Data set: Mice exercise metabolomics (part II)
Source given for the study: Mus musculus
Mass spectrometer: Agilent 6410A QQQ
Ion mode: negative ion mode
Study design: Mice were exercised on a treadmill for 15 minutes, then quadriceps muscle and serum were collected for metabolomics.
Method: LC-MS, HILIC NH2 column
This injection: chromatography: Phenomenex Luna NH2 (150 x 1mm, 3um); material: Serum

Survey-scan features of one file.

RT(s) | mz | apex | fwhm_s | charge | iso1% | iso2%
1201 | 366.991 | 1.4e3 | 11 | - | - | -
1202 | 345.008 | 5.2e3 | 4 | - | - | -
1202 | 136.938 | 1.6e3 | 49 | - | - | -
1202 | 283.266 | 1.5e3 | 72 | - | - | -
1202 | 382.966 | 1.3e3 | 10 | - | - | -
1204 | 982.013 | 2.0e3 | 45 | - | - | -
1204 | 234.924 | 1.6e3 | 32 | - | - | -
1205 | 286.913 | 6.5e3 | 77 | - | - | -
1207 | 258.922 | 1.9e3 | 46 | - | - | -
1207 | 248.972 | 1.5e3 | 5 | - | - | -
1208 | 300.007 | 1.3e3 | 31 | - | - | -
1209 | 162.839 | 1.5e3 | 17 | - | - | -
1209 | 116.966 | 1.4e3 | 30 | - | - | -
1210 | 132.939 | 1.9e3 | 58 | - | - | -
1210 | 136.937 | 1.7e3 | 39 | - | - | -
1210 | 255.824 | 1.3e3 | 39 | - | - | -
1211 | 487.284 | 1.9e3 | 40 | 1 | 27 | -
1213 | 197.812 | 1.6e3 | 5 | - | - | -
1215 | 957.970 | 3.6e3 | 42 | - | - | -
1216 | 288.911 | 3.1e3 | 83 | - | - | -
1216 | 234.926 | 1.7e3 | 11 | - | - | -
1216 | 136.940 | 1.4e3 | 7 | - | - | -
1218 | 442.019 | 2.1e3 | 9 | 1 | 16 | -
1218 | 195.815 | 1.6e3 | 12 | - | - | -
1218 | 287.914 | 1.3e3 | 36 | - | - | -
1219 | 116.964 | 1.5e3 | 15 | - | - | -
1220 | 249.038 | 2.3e3 | 18 | - | - | -
1220 | 336.901 | 1.3e3 | 19 | - | - | -
1221 | 191.020 | 3.4e3 | 16 | - | - | -
1221 | 292.892 | 1.6e3 | 36 | - | - | -
1222 | 325.021 | 2.0e3 | 96 | - | - | -
1222 | 364.891 | 1.5e3 | 34 | - | - | -
1222 | 234.922 | 1.3e3 | 9 | - | - | -
1223 | 978.978 | 2.2e3 | 42 | - | - | -
1223 | 258.925 | 1.9e3 | 10 | - | - | -
1223 | 162.841 | 1.8e3 | 56 | - | - | -
1223 | 274.054 | 1.4e3 | 44 | - | - | -
1225 | 160.844 | 1.8e3 | 70 | - | - | -
1225 | 199.807 | 1.5e3 | 86 | - | - | -
1226 | 257.822 | 1.3e3 | 11 | - | - | -
1227 | 197.810 | 2.8e3 | 29 | - | - | -
1228 | 204.915 | 1.3e3 | 47 | - | - | -
1230 | 138.944 | 2.0e3 | 5 | - | - | -
1231 | 966.000 | 5.0e3 | 42 | - | - | -
1231 | 1123.575 | 3.6e3 | 6 | - | - | -
1231 | 956.975 | 2.5e3 | 42 | - | - | -
1231 | 116.968 | 1.3e3 | 10 | - | - | -
1234 | 1126.452 | 1.5e3 | 18 | - | - | -
1234 | 1083.566 | 1.3e3 | 6 | - | - | -
1235 | 1171.270 | 1.7e3 | 8 | - | - | -
1235 | 1173.202 | 1.4e3 | 9 | - | - | -
1236 | 1122.096 | 5.8e3 | 11 | - | - | -
1237 | 207.071 | 4.5e3 | 188 | - | - | -
1238 | 1080.589 | 2.8e3 | 9 | - | - | -
1240 | 1168.914 | 5.4e3 | 13 | - | - | -
1240 | 1169.480 | 2.1e3 | 9 | - | - | -
1241 | 1123.112 | 1.7e3 | 10 | - | - | -
1241 | 1171.527 | 1.5e3 | 9 | - | - | -
1245 | 806.817 | 2.1e3 | 8 | 2 | 90 | -
1246 | 195.812 | 2.5e3 | 55 | - | - | -
1246 | 967.005 | 2.1e3 | 18 | - | - | -
1246 | 1001.732 | 2.0e3 | 9 | - | - | -
1247 | 1077.038 | 1.4e3 | 8 | - | - | -
1254 | 191.024 | 1.9e3 | 12 | - | - | -
1258 | 339.036 | 2.0e3 | 56 | - | - | -
1258 | 258.925 | 1.4e3 | 11 | - | - | -
1262 | 173.959 | 1.3e3 | 32 | - | - | -
1263 | 967.003 | 1.8e3 | 69 | - | - | -
1265 | 325.021 | 1.8e3 | 17 | - | - | -
1266 | 197.810 | 2.6e3 | 63 | - | - | -
1267 | 257.821 | 1.3e3 | 18 | - | - | -
1268 | 255.237 | 2.7e3 | 15 | - | - | -
1270 | 160.845 | 1.5e3 | 46 | - | - | -
1271 | 255.235 | 3.1e3 | 128 | - | - | -
1272 | 154.948 | 5.4e3 | 151 | - | - | -
1273 | 288.914 | 2.9e3 | 18 | - | - | -
1278 | 286.914 | 6.2e3 | 38 | - | - | -
1278 | 288.910 | 2.9e3 | 6 | - | - | -
1280 | 234.925 | 1.6e3 | 39 | - | - | -
1282 | 233.926 | 1.9e3 | 40 | - | - | -
1282 | 292.893 | 1.3e3 | 34 | - | - | -
1285 | 248.975 | 1.5e3 | 24 | - | - | -
1285 | 283.269 | 1.3e3 | 29 | - | - | -
1288 | 325.021 | 1.8e3 | 81 | - | - | -
1291 | 136.939 | 1.6e3 | 7 | - | - | -
1293 | 339.037 | 1.8e3 | 58 | - | - | -
1295 | 283.265 | 1.5e3 | 42 | - | - | -
1297 | 138.943 | 1.3e3 | 53 | - | - | -
1302 | 116.965 | 1.6e3 | 74 | - | - | -
1303 | 136.939 | 1.9e3 | 18 | - | - | -
1303 | 233.927 | 1.6e3 | 10 | - | - | -
1308 | 173.960 | 1.3e3 | 45 | - | - | -
1313 | 191.022 | 1.9e3 | 58 | - | - | -
1325 | 195.812 | 1.5e3 | 12 | - | - | -
1330 | 136.942 | 1.6e3 | 11 | - | - | -
1330 | 195.816 | 1.5e3 | 11 | - | - | -
1330 | 283.267 | 1.3e3 | 85 | - | - | -
1340 | 344.000 | 1.6e3 | 19 | - | - | -
1342 | 197.810 | 2.0e3 | 73 | - | - | -
1347 | 343.997 | 1.7e3 | 20 | - | - | -
1349 | 339.037 | 1.4e3 | 47 | - | - | -
1350 | 292.893 | 1.4e3 | 34 | - | - | -
1352 | 136.938 | 2.1e3 | 45 | 1 | 17 | -
1361 | 160.843 | 1.4e3 | 35 | - | - | -
1365 | 292.897 | 1.6e3 | 10 | - | - | -
1365 | 195.813 | 1.5e3 | 70 | - | - | -
1369 | 247.045 | 3.5e3 | 14 | - | - | -
1370 | 162.841 | 1.3e3 | 38 | - | - | -
1377 | 344.000 | 1.6e3 | 22 | - | - | -
1380 | 136.939 | 2.7e3 | 28 | - | - | -
1380 | 233.926 | 2.6e3 | 65 | - | - | -
1381 | 214.916 | 1.4e3 | 25 | - | - | -
1381 | 116.970 | 1.3e3 | 14 | - | - | -
1383 | 233.931 | 2.4e3 | 17 | - | - | -
1384 | 247.045 | 3.0e3 | 30 | - | - | -
1384 | 162.845 | 1.4e3 | 18 | - | - | -
1385 | 255.234 | 2.7e3 | 9 | - | - | -
1385 | 173.960 | 1.8e3 | 75 | - | - | -
1386 | 209.936 | 1.3e3 | 46 | - | - | -
1387 | 336.905 | 2.7e3 | 10 | 1 | 29 | 21
1387 | 234.930 | 2.4e3 | 10 | - | - | -
1387 | 292.898 | 2.0e3 | 14 | - | - | -
1388 | 136.942 | 2.6e3 | 13 | - | - | -
1388 | 230.918 | 1.3e3 | 24 | - | - | -
1389 | 191.026 | 1.6e3 | 17 | - | - | -
1390 | 207.077 | 3.9e3 | 9 | - | - | -
1391 | 116.965 | 1.7e3 | 77 | - | - | -
1393 | 344.001 | 1.4e3 | 23 | - | - | -
1394 | 173.960 | 1.7e3 | 24 | - | - | -
1395 | 136.939 | 2.8e3 | 16 | - | - | -
1395 | 197.810 | 1.6e3 | 18 | - | - | -
1397 | 174.956 | 1.8e3 | 104 | - | - | -
1398 | 336.901 | 3.8e3 | 44 | - | - | -
1398 | 214.913 | 1.3e3 | 11 | - | - | -
1399 | 207.072 | 4.7e3 | 120 | - | - | -
1399 | 287.914 | 1.6e3 | 34 | - | - | -
1400 | 255.825 | 1.3e3 | 45 | - | - | -
1401 | 116.964 | 1.4e3 | 11 | - | - | -
1402 | 234.925 | 2.3e3 | 67 | 1 | 16 | -
1402 | 249.037 | 1.5e3 | 11 | - | - | -
1403 | 191.022 | 1.7e3 | 46 | - | - | -
1404 | 310.905 | 1.6e3 | 62 | - | - | -
1405 | 210.934 | 4.9e3 | 48 | - | - | -
1405 | 195.814 | 1.3e3 | 8 | - | - | -
1406 | 258.923 | 4.2e3 | 39 | - | - | -
1407 | 312.910 | 2.1e3 | 52 | - | - | -
1407 | 214.918 | 1.3e3 | 11 | - | - | -
1408 | 249.042 | 1.8e3 | 7 | - | - | -
1408 | 116.969 | 1.4e3 | 11 | - | - | -
1408 | 197.814 | 1.4e3 | 5 | - | - | -
1408 | 283.268 | 1.3e3 | 10 | - | - | -
1412 | 336.899 | 3.1e3 | 7 | - | - | -
1413 | 162.841 | 1.3e3 | 52 | - | - | -
1414 | 197.809 | 1.6e3 | 17 | - | - | -
1414 | 283.265 | 1.3e3 | 11 | - | - | -
1415 | 116.965 | 1.3e3 | 5 | - | - | -
1416 | 288.911 | 4.8e3 | 7 | - | - | -
1416 | 255.236 | 2.6e3 | 9 | - | - | -
1416 | 249.039 | 1.3e3 | 6 | - | - | -
1417 | 233.926 | 3.1e3 | 7 | - | - | -
1418 | 207.071 | 4.3e3 | 9 | 1 | 20 | -
1418 | 174.957 | 1.6e3 | 7 | - | - | -
1420 | 330.920 | 1.8e3 | 51 | - | - | -
1420 | 257.927 | 1.3e3 | 15 | - | - | -
1421 | 249.041 | 1.4e3 | 11 | - | - | -
1423 | 209.937 | 1.5e3 | 40 | - | - | -
1426 | 160.844 | 1.5e3 | 38 | - | - | -
1428 | 136.939 | 3.2e3 | 38 | - | - | -
1428 | 174.958 | 1.7e3 | 14 | - | - | -
1429 | 336.903 | 4.0e3 | 18 | - | - | -
1430 | 210.933 | 5.1e3 | 52 | - | - | -
1430 | 207.071 | 5.1e3 | 13 | - | - | -
1431 | 191.026 | 1.4e3 | 13 | - | - | -
1432 | 234.925 | 2.5e3 | 40 | 1 | 18 | -
1435 | 191.023 | 1.5e3 | 26 | - | - | -
1436 | 364.892 | 2.6e3 | 95 | - | - | -
1437 | 247.044 | 2.9e3 | 27 | - | - | -
1438 | 214.916 | 1.4e3 | 46 | - | - | -
1439 | 292.897 | 2.4e3 | 23 | - | - | -
1443 | 116.965 | 1.4e3 | 24 | - | - | -
1444 | 283.267 | 1.5e3 | 70 | - | - | -
1445 | 195.814 | 1.3e3 | 20 | - | - | -
1446 | 310.904 | 1.8e3 | 31 | - | - | -
1447 | 287.913 | 1.9e3 | 51 | - | - | -
1447 | 157.126 | 1.4e3 | 35 | - | - | -
1450 | 288.911 | 4.5e3 | 40 | - | - | -
1452 | 174.957 | 1.9e3 | 19 | - | - | -
1452 | 116.966 | 1.5e3 | 46 | - | - | -
1453 | 255.235 | 3.0e3 | 40 | - | - | -
1454 | 230.919 | 1.4e3 | 31 | - | - | -
1457 | 258.923 | 4.8e3 | 30 | - | - | -
1457 | 312.909 | 2.8e3 | 51 | - | - | -
1458 | 255.237 | 2.9e3 | 42 | - | - | -
1458 | 257.927 | 1.6e3 | 36 | - | - | -
1459 | 249.040 | 1.4e3 | 23 | - | - | -
1460 | 207.072 | 4.8e3 | 24 | - | - | -
1461 | 197.810 | 1.6e3 | 19 | - | - | -
1461 | 194.940 | 1.5e3 | 36 | - | - | -
1464 | 288.915 | 4.3e3 | 13 | - | - | -
1465 | 234.929 | 2.4e3 | 5 | - | - | -
1466 | 247.047 | 2.8e3 | 16 | - | - | -
1466 | 136.943 | 2.7e3 | 6 | - | - | -
1466 | 257.929 | 1.8e3 | 32 | - | - | -
1467 | 210.938 | 5.3e3 | 5 | - | - | -
1467 | 230.922 | 1.7e3 | 11 | - | - | -
1468 | 258.927 | 5.2e3 | 8 | - | - | -
1468 | 174.960 | 2.0e3 | 7 | - | - | -
1469 | 312.913 | 2.8e3 | 11 | - | - | -
1469 | 196.911 | 1.4e3 | 12 | - | - | -
1472 | 287.914 | 1.7e3 | 26 | - | - | -
1472 | 214.918 | 1.6e3 | 31 | - | - | -
1473 | 247.043 | 2.8e3 | 6 | - | - | -
1473 | 136.938 | 2.8e3 | 10 | - | - | -
1473 | 234.924 | 2.4e3 | 10 | 1 | 15 | -
1474 | 336.903 | 4.3e3 | 19 | - | - | -
1476 | 209.936 | 1.6e3 | 10 | - | - | -
1479 | 292.893 | 2.6e3 | 11 | - | - | -
1479 | 173.960 | 2.2e3 | 17 | - | - | -
1479 | 310.904 | 1.9e3 | 20 | - | - | -
1483 | 195.815 | 1.4e3 | 12 | - | - | -
1485 | 288.912 | 4.7e3 | 18 | - | - | -
1485 | 230.919 | 1.4e3 | 29 | - | - | -
1486 | 247.047 | 2.8e3 | 13 | - | - | -
1487 | 174.958 | 2.1e3 | 39 | - | - | -
1490 | 330.922 | 1.9e3 | 33 | - | - | -
1492 | 196.909 | 1.5e3 | 13 | - | - | -
1493 | 160.844 | 1.3e3 | 6 | - | - | -
1494 | 396.868 | 2.3e3 | 69 | - | - | -
1497 | 337.901 | 1.4e3 | 42 | - | - | -
1497 | 214.921 | 1.3e3 | 11 | - | - | -
1498 | 136.943 | 2.7e3 | 9 | - | - | -
1498 | 314.910 | 1.6e3 | 42 | - | - | -
1500 | 255.240 | 2.7e3 | 9 | - | - | -
1501 | 366.889 | 1.5e3 | 108 | - | - | -
1503 | 197.811 | 1.6e3 | 22 | - | - | -
1504 | 258.926 | 6.1e3 | 28 | - | - | -
1505 | 257.928 | 1.6e3 | 18 | - | - | -
1506 | 330.921 | 2.1e3 | 22 | - | - | -
1506 | 191.025 | 1.5e3 | 21 | - | - | -
1506 | 155.953 | 1.3e3 | 17 | - | - | -
1507 | 336.902 | 4.7e3 | 33 | - | - | -
1507 | 214.919 | 1.4e3 | 18 | - | - | -
1507 | 259.925 | 1.3e3 | 26 | - | - | -
1508 | 196.908 | 1.4e3 | 19 | - | - | -
1510 | 209.937 | 1.7e3 | 17 | - | - | -
1511 | 207.073 | 5.5e3 | 21 | - | - | -
1511 | 337.900 | 1.3e3 | 22 | - | - | -
1512 | 247.046 | 3.4e3 | 20 | - | - | -
1514 | 136.940 | 3.0e3 | 22 | - | - | -
1514 | 160.846 | 1.3e3 | 20 | - | - | -
1516 | 210.935 | 5.1e3 | 30 | - | - | -
1516 | 288.913 | 4.6e3 | 10 | - | - | -
1516 | 174.959 | 1.9e3 | 8 | - | - | -
1517 | 255.238 | 2.5e3 | 21 | - | - | -
1519 | 312.911 | 3.0e3 | 48 | - | - | -
1519 | 364.892 | 2.5e3 | 60 | - | - | -
1519 | 314.907 | 1.3e3 | 7 | - | - | -
1520 | 233.927 | 3.0e3 | 22 | - | - | -
1521 | 234.927 | 2.6e3 | 17 | - | - | -
1521 | 249.041 | 1.5e3 | 32 | - | - | -
1521 | 230.920 | 1.4e3 | 11 | - | - | -
1523 | 119.036 | 2.7e3 | 42 | - | - | -
1529 | 173.967 | 2.3e3 | 10 | - | - | -
1533 | 230.919 | 1.3e3 | 65 | - | - | -
1534 | 210.934 | 5.3e3 | 24 | - | - | -
1534 | 314.909 | 1.5e3 | 33 | - | - | -
1534 | 214.919 | 1.5e3 | 17 | - | - | -
1534 | 162.842 | 1.3e3 | 5 | - | - | -
1535 | 288.917 | 4.7e3 | 12 | - | - | -
1535 | 364.895 | 2.2e3 | 18 | - | - | -
1535 | 310.907 | 2.1e3 | 29 | - | - | -
1535 | 396.872 | 1.9e3 | 13 | - | - | -
1535 | 209.943 | 1.5e3 | 14 | - | - | -
1536 | 255.237 | 2.9e3 | 13 | - | - | -
1537 | 247.050 | 3.2e3 | 11 | - | - | -
1537 | 330.926 | 2.0e3 | 8 | - | - | -
1538 | 966.001 | 5.8e3 | 73 | - | - | -
1538 | 258.929 | 5.7e3 | 11 | - | - | -
1539 | 207.074 | 5.2e3 | 12 | 1 | 20 | -
1539 | 805.987 | 3.9e3 | 73 | - | - | -
1539 | 996.011 | 3.1e3 | 73 | - | - | -
1539 | 978.978 | 3.0e3 | 73 | - | - | -
1539 | 312.915 | 2.8e3 | 13 | - | - | -
1539 | 255.242 | 2.6e3 | 12 | - | - | -
1539 | 197.814 | 1.4e3 | 9 | - | - | -
1540 | 336.906 | 4.8e3 | 8 | - | - | -
1540 | 233.931 | 3.0e3 | 11 | - | - | -
1540 | 249.043 | 1.3e3 | 13 | - | - | -
1541 | 174.961 | 2.4e3 | 13 | - | - | -
1541 | 283.267 | 1.4e3 | 26 | - | - | -
1542 | 257.933 | 1.4e3 | 11 | - | - | -
1545 | 258.924 | 5.9e3 | 14 | - | - | -
1545 | 259.923 | 1.4e3 | 14 | - | - | -
1548 | 197.811 | 1.4e3 | 24 | - | - | -
1549 | 312.909 | 2.9e3 | 11 | - | - | -
1549 | 173.961 | 2.2e3 | 24 | - | - | -
1549 | 257.926 | 1.5e3 | 12 | - | - | -
1550 | 336.901 | 4.8e3 | 50 | 1 | 28 | -
1550 | 330.921 | 2.5e3 | 14 | - | - | -
1550 | 287.914 | 1.7e3 | 14 | - | - | -
1552 | 312.912 | 3.2e3 | 35 | - | - | -
1552 | 364.891 | 2.1e3 | 10 | 1 | 33 | -
1552 | 116.966 | 1.4e3 | 52 | - | - | -
1553 | 155.949 | 1.3e3 | 47 | - | - | -
1553 | 248.974 | 1.3e3 | 9 | - | - | -
1554 | 292.895 | 2.7e3 | 24 | - | - | -
1554 | 982.016 | 2.2e3 | 73 | - | - | -
1554 | 249.038 | 1.3e3 | 10 | - | - | -
1557 | 396.867 | 2.1e3 | 48 | 1 | 29 | -
1558 | 136.941 | 3.3e3 | 33 | - | - | -
1558 | 247.046 | 3.3e3 | 29 | - | - | -
1559 | 207.075 | 5.3e3 | 14 | - | - | -
1559 | 119.036 | 1.9e3 | 46 | - | - | -
1560 | 255.238 | 3.0e3 | 24 | - | - | -
1560 | 257.931 | 1.6e3 | 24 | - | - | -
1560 | 214.919 | 1.5e3 | 13 | - | - | -
1561 | 330.925 | 2.2e3 | 15 | - | - | -
1562 | 248.982 | 1.5e3 | 7 | - | - | -
1564 | 258.926 | 6.1e3 | 14 | - | - | -
1564 | 288.913 | 5.0e3 | 54 | - | - | -
1565 | 233.928 | 3.3e3 | 51 | - | - | -
1566 | 173.962 | 2.3e3 | 14 | - | - | -
1566 | 176.049 | 1.6e3 | 46 | - | - | -
1566 | 366.891 | 1.3e3 | 40 | - | - | -
1567 | 234.930 | 2.7e3 | 6 | - | - | -
1567 | 314.914 | 1.4e3 | 15 | - | - | -
1568 | 310.904 | 2.0e3 | 23 | - | - | -
1568 | 209.940 | 1.3e3 | 4 | - | - | -
1569 | 287.919 | 1.6e3 | 15 | - | - | -
1570 | 259.925 | 1.3e3 | 27 | - | - | -
1571 | 248.976 | 1.5e3 | 23 | - | - | -
1573 | 119.034 | 1.6e3 | 17 | - | - | -
1574 | 292.895 | 2.4e3 | 27 | - | - | -
1574 | 287.915 | 1.8e3 | 16 | - | - | -
1575 | 173.960 | 2.3e3 | 19 | - | - | -
1576 | 234.926 | 2.6e3 | 14 | - | - | -
1576 | 364.892 | 2.1e3 | 15 | - | - | -
1576 | 257.926 | 1.5e3 | 25 | - | - | -
1578 | 314.908 | 1.6e3 | 25 | - | - | -
1579 | 136.939 | 2.6e3 | 14 | - | - | -
1579 | 248.978 | 1.5e3 | 6 | - | - | -
1581 | 174.958 | 2.0e3 | 19 | - | - | -
1581 | 330.924 | 1.9e3 | 4 | - | - | -
1581 | 195.814 | 1.5e3 | 10 | - | - | -
1582 | 249.041 | 1.7e3 | 19 | - | - | -
1584 | 292.898 | 2.6e3 | 12 | - | - | -
1584 | 364.895 | 2.4e3 | 12 | - | - | -
1584 | 310.910 | 2.0e3 | 15 | - | - | -
1584 | 287.921 | 1.9e3 | 6 | - | - | -
1585 | 210.934 | 5.1e3 | 19 | - | - | -
1585 | 255.236 | 2.6e3 | 20 | 1 | 22 | -
1585 | 287.913 | 2.1e3 | 11 | - | - | -
1587 | 209.937 | 1.8e3 | 24 | - | - | -
1591 | 119.036 | 1.8e3 | 12 | - | - | -
1593 | 247.046 | 4.3e3 | 17 | - | - | -
1594 | 258.928 | 4.3e3 | 8 | - | - | -
1598 | 247.049 | 4.7e3 | 6 | 1 | 13 | 48
1598 | 255.239 | 2.5e3 | 8 | - | - | -
1598 | 283.269 | 1.4e3 | 19 | - | - | -
1599 | 136.943 | 2.8e3 | 12 | - | - | -
1600 | 197.813 | 2.0e3 | 8 | - | - | -
1600 | 248.980 | 1.8e3 | 4 | - | - | -
1602 | 1172.225 | 1.4e3 | 8 | - | - | -
1606 | 1004.492 | 1.6e3 | 8 | - | - | -
1608 | 1133.803 | 2.0e3 | 11 | - | - | -
1609 | 1001.825 | 4.1e3 | 11 | - | - | -
1609 | 967.181 | 2.8e3 | 7 | - | - | -
1609 | 249.051 | 2.2e3 | 10 | - | - | -
1609 | 1174.010 | 1.4e3 | 10 | - | - | -
1611 | 935.459 | 1.3e3 | 8 | - | - | -
1612 | 1039.572 | 2.9e3 | 9 | - | - | -
1612 | 959.514 | 2.6e3 | 6 | - | - | -
1612 | 970.404 | 1.6e3 | 9 | - | - | -
1613 | 1170.996 | 2.8e3 | 12 | - | - | -
1613 | 958.982 | 2.0e3 | 8 | - | - | -
1616 | 1014.726 | 2.9e3 | 8 | - | - | -
1616 | 1023.969 | 1.5e3 | 10 | - | - | -
1617 | 235.196 | 4.1e3 | 9 | - | - | -
1617 | 1045.815 | 3.6e3 | 12 | - | - | -
1617 | 1176.271 | 3.4e3 | 12 | - | - | -
1617 | 1022.288 | 2.9e3 | 9 | - | - | -
1617 | 1046.137 | 2.1e3 | 8 | - | - | -
1618 | 171.146 | 1.3e3 | 11 | - | - | -
1619 | 1113.511 | 3.7e3 | 10 | - | - | -
1619 | 232.939 | 3.3e3 | 9 | - | - | -
1619 | 941.327 | 2.4e3 | 7 | - | - | -
1619 | 905.907 | 1.9e3 | 9 | - | - | -
1619 | 890.620 | 1.8e3 | 12 | - | - | -
1620 | 890.333 | 2.2e3 | 8 | - | - | -
1621 | 1176.799 | 3.1e3 | 6 | - | - | -
1621 | 989.900 | 2.9e3 | 7 | - | - | -
1621 | 261.072 | 1.5e3 | 5 | - | - | -
1622 | 989.343 | 4.9e3 | 11 | - | - | -
1622 | 1086.470 | 3.8e3 | 10 | - | - | -
1622 | 1177.050 | 2.0e3 | 9 | - | - | -
1623 | 1100.531 | 2.6e3 | 17 | - | - | -
1623 | 433.305 | 1.8e3 | 9 | - | - | -
1623 | 963.917 | 1.7e3 | 9 | - | - | -
1623 | 973.561 | 1.5e3 | 11 | - | - | -
1624 | 232.930 | 3.1e3 | 4 | - | - | -
